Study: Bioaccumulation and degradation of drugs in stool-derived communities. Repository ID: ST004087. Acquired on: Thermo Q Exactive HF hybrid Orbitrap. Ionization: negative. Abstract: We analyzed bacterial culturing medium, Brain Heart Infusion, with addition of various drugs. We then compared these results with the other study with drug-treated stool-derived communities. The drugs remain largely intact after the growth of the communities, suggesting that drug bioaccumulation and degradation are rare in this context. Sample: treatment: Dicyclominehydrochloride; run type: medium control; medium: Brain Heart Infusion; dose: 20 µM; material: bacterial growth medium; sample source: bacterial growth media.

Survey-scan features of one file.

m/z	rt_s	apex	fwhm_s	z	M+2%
224.067	149	2.0e5	3	-	-
657.327	149	1.9e5	3	1	-
314.136	149	1.8e5	4	-	-
105.018	149	1.8e5	4	-	-
357.104	149	1.6e5	2	-	-
358.199	149	1.3e5	2	-	-
114.933	149	1.3e5	2	-	-
297.070	149	5.6e5	2	-	-
245.096	149	5.5e5	3	-	-
401.157	149	5.3e5	2	-	-
201.957	149	4.1e5	2	-	-
88.039	149	3.4e5	2	-	-
284.162	149	3.4e5	2	-	-
444.246	149	2.8e5	1	-	-
170.045	149	2.5e5	5	-	-
260.104	149	2.1e5	3	-	-
143.034	149	1.3e6	5	-	-
129.936	149	5.9e5	2	-	-
187.022	149	5.1e5	2	-	-
131.034	149	4.9e5	5	-	-
252.099	149	3.3e5	2	-	-
266.088	149	3.1e5	2	-	-
174.926	149	2.3e5	2	-	-
326.125	149	2.3e5	4	-	-
102.019	149	1.6e5	4	-	-
261.979	149	1.5e5	3	-	-
85.029	149	1.5e5	5	-	-
227.066	149	1.3e5	2	-	-
269.112	150	6.7e5	5	-	-
792.861	150	9.2e5	3	1	-
860.848	150	4.8e5	3	-	-
894.843	150	1.9e5	2	-	-
725.876	150	1.7e5	3	-	-
267.060	151	8.9e5	2	-	-
335.048	151	3.7e5	2	-	-
622.892	151	2.3e5	3	-	-
289.081	151	2.3e5	3	-	-
403.035	151	1.9e5	2	-	-
84.990	151	1.6e5	4	-	-
281.112	151	1.4e5	3	-	-
316.041	151	1.1e6	2	-	-
690.880	151	4.7e5	3	-	-
384.029	151	4.3e5	2	-	-
523.252	151	3.4e5	3	1	-
452.017	151	3.0e5	2	-	-
337.100	151	2.5e5	5	-	-
102.956	151	2.3e5	4	-	-
212.115	151	1.6e5	3	-	-
62.240	151	1.5e5	3	-	-
724.874	152	1.4e6	3	-	-
758.867	152	4.7e5	3	1	-
184.059	152	4.3e5	3	-	-
691.382	152	1.5e5	2	-	-
228.049	152	2.4e5	3	-	-
160.061	152	1.2e6	5	-	-
323.084	152	6.9e5	2	-	-
299.122	152	6.8e5	2	-	-
101.933	152	5.8e5	4	-	-
285.107	152	4.2e5	3	-	-
98.938	152	3.1e5	2	-	-
297.071	152	2.8e5	3	-	-
495.190	152	2.8e5	2	-	-
391.072	152	2.4e5	2	-	-
353.094	152	1.8e5	2	-	-
543.169	152	1.8e5	2	-	-
367.110	152	1.7e5	3	-	-
102.931	152	1.7e5	2	-	-
287.068	152	1.7e5	2	-	-
360.128	152	1.7e5	3	-	-
215.997	152	1.5e5	3	-	-
553.231	152	1.4e5	3	-	-
331.998	153	1.5e6	3	1	-
132.923	153	9.5e5	5	-	-
116.920	153	8.2e5	3	-	-
173.926	153	7.6e5	3	-	-
467.973	153	7.1e5	2	-	-
473.208	153	7.1e5	3	1	-
535.960	153	5.3e5	2	-	-
475.181	153	4.8e5	3	1	-
603.948	153	4.6e5	2	-	-
99.925	153	4.1e5	5	-	-
145.923	153	3.7e5	5	-	-
223.083	153	3.4e5	3	-	-
671.936	153	3.1e5	1	-	-
113.925	153	3.0e5	6	-	-
489.236	153	2.1e5	2	-	-
156.077	153	1.6e5	3	-	-
133.923	153	1.4e5	2	-	-
174.926	153	1.3e5	2	-	-
227.077	153	1.1e6	2	-	-
399.985	153	1.0e6	2	-	-
370.162	153	3.8e5	4	-	-
201.981	153	2.9e5	2	-	-
551.010	153	2.8e5	2	-	-
272.162	154	3.8e5	2	-	-
483.023	154	2.9e5	2	-	-
341.183	154	2.7e5	7	-	-
569.258	154	2.6e5	2	-	-
114.027	154	2.5e5	5	-	-
125.024	154	1.7e5	2	-	-
233.155	154	1.4e5	2	-	-
219.081	154	1.2e6	3	1	-
124.007	154	1.2e6	2	-	-
381.188	154	1.1e6	2	-	-
129.032	154	8.0e5	2	-	-
347.047	154	7.2e5	2	-	-
602.283	154	7.0e5	2	1	-
356.146	154	6.5e5	5	-	-
499.205	154	6.4e5	3	1	-
170.045	154	6.0e5	2	-	-
415.035	154	6.0e5	2	-	-
399.144	154	5.6e5	2	-	-
358.199	154	5.3e5	3	-	-
256.044	154	4.9e5	1	-	-
316.188	154	4.2e5	3	-	-
202.108	154	3.8e5	3	-	-
338.133	154	3.7e5	2	-	-
443.179	154	3.4e5	3	-	-
305.018	154	3.2e5	3	-	-
369.214	154	2.6e5	2	-	-
143.118	154	2.6e5	2	-	-
340.125	154	2.4e5	1	-	-
427.183	154	1.5e5	2	-	-
270.146	154	1.4e5	3	-	-
338.110	155	1.3e6	1	-	-
385.210	155	1.2e6	2	-	-
346.162	155	1.2e6	2	-	-
77.024	155	1.2e6	2	-	-
77.026	155	1.1e6	2	-	-
316.151	155	1.1e6	2	-	-
249.091	155	1.1e6	3	-	-
284.162	155	1.0e6	2	-	-
411.199	155	1.0e6	2	-	-
132.029	155	8.4e5	2	-	-
185.056	155	8.3e5	2	-	-
173.056	155	7.7e5	2	-	-
201.051	155	5.6e5	2	-	-
176.056	155	4.3e5	3	-	-
171.041	155	3.4e5	2	-	-
512.273	155	2.6e5	3	-	-
314.172	155	2.4e5	3	-	-
251.104	155	1.5e6	3	-	-
115.003	155	1.3e6	1	-	-
278.981	155	1.2e6	1	-	-
216.051	155	9.7e5	2	-	-
193.071	155	9.6e5	2	-	-
144.030	155	9.5e5	2	-	-
332.183	155	9.2e5	3	-	-
279.099	155	8.8e5	2	-	-
131.034	155	8.6e5	4	-	-
85.028	155	7.6e5	1	-	-
217.030	155	7.6e5	2	-	-
242.078	155	5.8e5	2	-	-
114.055	155	4.5e5	5	-	-
126.019	155	4.3e5	2	-	-
371.266	155	4.1e5	2	-	-
204.051	155	4.0e5	7	-	-
357.215	155	3.9e5	2	-	-
207.051	155	3.2e5	3	-	-
61.987	155	3.1e5	2	-	-
117.928	155	2.4e5	3	-	-
247.093	155	2.4e5	2	-	-
393.188	155	2.3e5	4	-	-
413.204	155	2.2e5	2	-	-
445.231	155	2.2e5	4	-	-
322.141	155	2.0e5	4	-	-
84.015	155	1.3e5	4	-	-
129.019	155	1.3e6	2	-	-
344.183	155	1.3e6	2	-	-
328.115	155	1.1e6	2	-	-
293.115	155	1.0e6	2	-	-
259.007	155	3.3e5	2	-	-
264.110	155	3.1e5	3	-	-
246.062	155	2.1e5	3	-	-
64.269	155	1.8e5	2	-	-
682.380	156	1.5e6	2	1	-
440.252	156	1.2e6	2	-	-
583.310	156	9.8e5	2	1	-
186.040	156	8.7e5	2	-	-
354.131	156	8.5e5	2	-	-
275.089	156	4.9e5	2	-	-
704.310	156	4.7e5	3	-	-
470.189	156	4.3e5	2	-	-
227.066	156	4.2e5	4	-	-
405.029	156	4.1e5	1	-	-
439.220	156	3.1e5	2	-	-
95.013	156	3.0e5	3	-	-
177.040	156	1.4e6	4	-	-
301.152	156	1.2e6	3	-	-
666.348	156	1.2e6	2	1	-
205.065	156	1.1e6	3	-	-
353.157	156	7.9e5	2	-	-
435.201	156	6.1e5	2	-	-
132.066	156	3.4e5	2	-	-
472.241	156	3.0e5	9	-	-
343.199	156	2.6e5	4	-	-
447.192	157	1.2e6	2	1	-
188.093	157	1.2e6	3	-	-
640.332	157	1.2e6	2	1	-
576.235	157	6.6e5	2	1	-
228.062	157	6.0e5	2	-	-
292.130	157	5.3e5	2	-	-
774.333	157	5.0e5	2	-	-
241.081	157	3.3e5	2	-	-
335.147	157	2.4e5	2	-	-
469.206	157	2.1e5	3	-	-
302.172	157	8.0e5	2	-	-
286.105	157	3.4e5	4	-	-
129.102	157	2.7e5	3	-	-
233.078	157	2.3e5	2	-	-
60.766	157	2.3e5	2	-	-
473.153	157	2.1e5	2	-	-
431.142	157	1.3e6	1	-	-
475.205	157	7.9e5	1	-	-
351.105	157	6.8e5	2	-	-
261.073	157	5.8e5	2	-	-
104.034	157	3.9e5	3	-	-
373.123	157	3.7e5	2	-	-
250.094	157	3.4e5	5	-	-
349.162	157	3.1e5	12	-	-
407.167	157	3.1e5	2	-	-
64.783	157	3.0e5	3	-	-
314.993	157	3.0e5	2	-	-
283.055	157	2.8e5	2	-	-
64.782	157	2.7e5	3	-	-
327.118	157	2.4e5	3	-	-
171.077	157	2.2e5	2	-	-
371.194	157	2.1e5	4	-	-
308.125	157	2.1e5	2	-	-
399.273	157	2.0e5	3	-	-
60.765	157	1.9e5	2	-	-
503.199	157	1.6e5	3	-	-
854.428	158	5.0e5	2	1	-
433.194	158	4.9e5	2	-	-
406.184	158	2.6e5	3	-	-
277.123	158	2.3e5	3	-	-
275.071	158	6.4e5	3	-	-
576.272	158	3.7e5	2	-	-
327.131	158	1.4e5	2	-	-
395.131	159	9.1e5	3	-	-
331.113	159	6.2e5	3	-	-
435.246	159	4.4e5	2	-	-
242.126	159	3.9e5	2	-	-
353.049	159	3.6e5	3	-	-
439.194	159	3.4e5	2	-	-
190.928	159	2.2e5	10	-	-
474.221	159	2.2e5	2	-	-
117.074	159	1.8e5	15	-	-
473.226	159	1.7e5	2	-	-
505.198	159	1.6e5	2	-	-
235.076	159	1.4e6	3	-	-
436.157	159	1.1e6	2	-	-
355.199	159	6.5e5	3	-	-
202.072	159	2.9e5	3	-	-
202.035	159	2.9e5	3	-	-
468.220	159	2.1e5	4	-	-
327.168	159	1.6e5	3	-	-
412.220	160	1.5e6	4	1	-
438.210	160	1.3e6	2	-	-
315.094	160	1.0e6	3	-	-
281.114	160	9.3e5	3	-	-
209.066	160	9.2e5	5	-	-
354.141	160	9.1e5	2	-	-
332.183	160	8.2e5	2	-	-
383.168	160	7.9e5	2	-	-
130.061	160	7.9e5	2	-	-
329.183	160	7.7e5	3	-	-
424.032	160	6.3e5	3	-	-
314.100	160	6.2e5	3	-	-
178.384	160	6.0e5	3	-	-
131.034	160	5.9e5	2	-	-
179.730	160	5.7e5	3	-	-
163.024	160	3.6e5	7	-	-
219.051	160	3.4e5	3	-	-
310.097	160	3.1e5	3	-	-
365.157	160	2.3e5	3	-	-
276.073	160	2.1e5	3	-	-
124.040	160	1.9e5	12	-	-
122.024	160	1.4e5	4	-	-
316.115	160	1.4e6	2	-	-
360.178	160	1.4e6	6	1	-
348.124	160	1.2e6	3	-	-
227.104	160	1.1e6	3	-	-
626.298	160	1.1e6	2	1	-
229.046	160	1.0e6	3	-	-
387.061	160	1.0e6	2	-	-
278.981	160	9.8e5	3	-	-
410.131	160	9.3e5	2	-	-
522.231	160	8.6e5	2	-	-
205.035	160	7.3e5	4	-	-
262.087	160	7.2e5	2	-	-
458.188	160	7.2e5	2	-	-
265.094	160	6.9e5	2	-	-
187.941	160	6.0e5	6	-	-
410.179	160	5.8e5	2	-	-
134.017	160	5.0e5	3	-	-
454.205	160	5.0e5	3	-	-
347.166	160	4.4e5	6	-	-
144.029	160	4.3e5	4	-	-
338.136	160	3.8e5	2	-	-
89.779	160	3.6e5	2	-	-
333.016	160	3.6e5	2	-	-
385.173	160	3.5e5	2	-	-
529.264	160	3.2e5	4	-	-
232.932	160	3.1e5	7	-	-
218.103	160	3.0e5	2	-	-
261.979	160	3.0e5	2	-	-
393.152	160	2.8e5	2	-	-
261.088	160	2.7e5	2	-	-
225.007	160	2.4e5	5	-	-
486.257	160	2.3e5	5	-	-
111.030	160	2.3e5	8	-	-
245.078	160	2.3e5	8	-	-
447.210	160	2.0e5	3	-	-
221.066	160	2.0e5	3	-	-
415.220	160	1.7e5	5	-	-
269.051	160	1.7e5	2	-	-
416.216	160	1.6e5	3	-	-
321.130	160	1.5e5	3	-	-
230.067	160	1.5e6	2	-	-
279.099	160	1.1e6	3	-	-
525.231	160	9.4e5	2	-	-
560.240	160	8.8e5	2	-	-
330.077	160	8.5e5	3	-	-
470.152	160	8.2e5	2	-	-
196.072	160	7.7e5	2	-	-
155.046	160	7.7e5	2	-	-
284.136	160	5.6e5	2	-	-
399.189	160	5.2e5	3	-	-
498.231	160	4.9e5	2	-	-
446.142	160	4.9e5	2	-	-
417.199	160	4.8e5	3	-	-
431.215	160	4.6e5	3	-	-
283.152	160	4.4e5	2	-	-
443.215	160	3.5e5	3	-	-
131.045	160	3.4e5	3	-	-
275.089	160	3.0e5	3	-	-
243.018	160	2.9e5	4	-	-
372.139	160	2.8e5	3	-	-
245.183	160	2.7e5	3	-	-
357.142	160	2.5e5	2	-	-
401.205	160	2.4e5	11	-	-
245.042	160	2.4e5	7	-	-
456.247	160	1.9e5	3	-	-
272.089	160	1.6e5	4	-	-
154.998	160	1.4e5	3	-	-
345.104	161	1.5e6	2	-	-
504.148	161	1.4e6	2	-	-
424.194	161	1.4e6	3	-	-
278.125	161	1.0e6	4	1	-
544.262	161	8.6e5	2	-	-
191.055	161	7.4e5	3	-	-
130.050	161	6.5e5	3	-	-
484.216	161	5.2e5	2	-	-
234.062	161	4.0e5	4	-	-
298.070	161	3.9e5	2	-	-
371.266	161	3.8e5	4	-	-
289.141	161	3.8e5	4	-	-
573.268	161	3.7e5	3	-	-
61.033	161	2.2e5	3	-	-
335.110	161	1.9e5	4	-	-
507.231	161	1.9e5	3	-	-
364.150	161	1.4e5	3	-	-
132.986	161	1.4e5	6	-	-
398.204	161	1.3e5	5	-	-
263.071	161	1.4e6	2	-	-
435.189	161	1.0e6	3	1	-
358.125	161	6.7e5	5	-	-
574.273	161	2.6e5	4	-	-
351.087	161	1.9e5	4	-	-
226.120	161	1.8e5	3	-	-
402.199	161	1.8e5	6	-	-
421.183	162	1.3e6	3	1	-
315.168	162	1.2e6	6	1	-
68.995	162	8.0e5	16	-	-
292.140	162	4.2e5	2	-	-
495.258	162	3.6e5	3	-	-
173.926	162	3.5e5	8	-	-
202.997	162	3.2e5	2	-	-
269.137	162	3.0e5	2	-	-
413.205	162	1.7e5	4	-	-
92.006	162	1.6e5	6	-	-
563.248	162	1.6e5	2	-	-
300.084	162	1.4e5	3	-	-
484.242	162	1.4e6	2	1	-
526.216	162	1.1e6	2	1	-
267.099	162	8.7e5	4	-	-
210.991	162	3.4e5	3	-	-
396.054	162	2.7e5	3	-	-
216.051	162	2.3e5	2	-	-
359.108	162	2.2e5	3	-	-
378.134	162	1.4e5	4	-	-
502.252	162	1.4e5	3	-	-
170.990	163	1.5e6	2	-	-
309.109	163	1.4e6	2	-	-
226.039	163	1.3e6	3	-	-
628.311	163	9.6e5	3	1	-
72.008	163	8.6e5	3	-	-
171.077	163	8.2e5	3	-	-
298.114	163	7.9e5	3	-	-
